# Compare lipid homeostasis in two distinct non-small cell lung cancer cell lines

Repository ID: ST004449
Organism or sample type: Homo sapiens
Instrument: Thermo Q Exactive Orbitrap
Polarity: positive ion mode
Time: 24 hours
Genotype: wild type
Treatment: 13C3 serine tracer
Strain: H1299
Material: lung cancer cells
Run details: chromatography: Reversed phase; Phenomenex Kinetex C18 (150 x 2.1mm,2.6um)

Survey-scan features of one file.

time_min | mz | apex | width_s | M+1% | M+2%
19.15 | 1010.9121 | 1.7e5 | 66 | - | -
19.15 | 851.7110 | 1.6e5 | 17 | 56 | -
19.19 | 934.8808 | 3.7e5 | 54 | - | -
19.19 | 895.8168 | 2.3e5 | 14 | - | -
19.23 | 894.8138 | 3.0e5 | 13 | - | -
19.23 | 935.8842 | 2.4e5 | 54 | - | -
19.24 | 950.8186 | 7.6e5 | 31 | 65 | 25
19.27 | 621.6183 | 2.1e5 | 9 | - | -
19.28 | 639.6290 | 2.6e5 | 10 | 50 | -
19.34 | 712.6454 | 7.1e5 | 12 | 45 | 14
19.34 | 976.8341 | 2.1e5 | 31 | - | -
19.36 | 882.7343 | 1.1e6 | 9 | 63 | 21
19.36 | 507.5137 | 1.6e5 | 12 | 41 | -
19.36 | 903.7612 | 1.6e5 | 21 | - | -
19.38 | 902.7579 | 2.6e5 | 19 | - | -
19.38 | 938.8176 | 1.7e5 | 23 | - | -
19.39 | 612.5926 | 6.3e5 | 9 | - | -
19.42 | 613.5960 | 3.0e5 | 9 | 16 | -
19.43 | 687.6264 | 3.4e5 | 9 | 45 | -
19.44 | 665.6445 | 1.3e6 | 9 | 47 | 12
19.44 | 648.6373 | 2.9e5 | 9 | - | -
19.44 | 1060.8718 | 1.8e5 | 238 | - | -
19.46 | 647.6338 | 5.7e5 | 9 | - | -
19.46 | 1261.0767 | 2.4e5 | 237 | - | -
19.47 | 698.6658 | 2.9e5 | 10 | - | -
19.47 | 663.6287 | 2.7e5 | 9 | 50 | -
19.48 | 1152.8555 | 9.7e5 | 280 | - | -
19.48 | 719.5740 | 5.4e5 | 13 | 59 | -
19.48 | 1074.8961 | 5.2e5 | 240 | - | -
19.48 | 925.7905 | 5.0e5 | 13 | 39 | -
19.48 | 1238.9883 | 3.1e5 | 280 | - | -
19.48 | 1297.9548 | 2.5e5 | 242 | - | -
19.48 | 796.7400 | 2.2e5 | 32 | 57 | 21
19.51 | 835.7039 | 2.0e5 | 13 | - | -
19.51 | 541.5070 | 1.6e5 | 13 | - | -
19.51 | 924.7865 | 6.8e5 | 14 | - | -
19.51 | 938.8651 | 2.4e5 | 52 | - | -
19.51 | 956.8652 | 2.0e5 | 44 | 64 | -
19.51 | 977.8367 | 1.9e5 | 29 | - | -
19.53 | 540.5037 | 4.6e5 | 13 | - | -
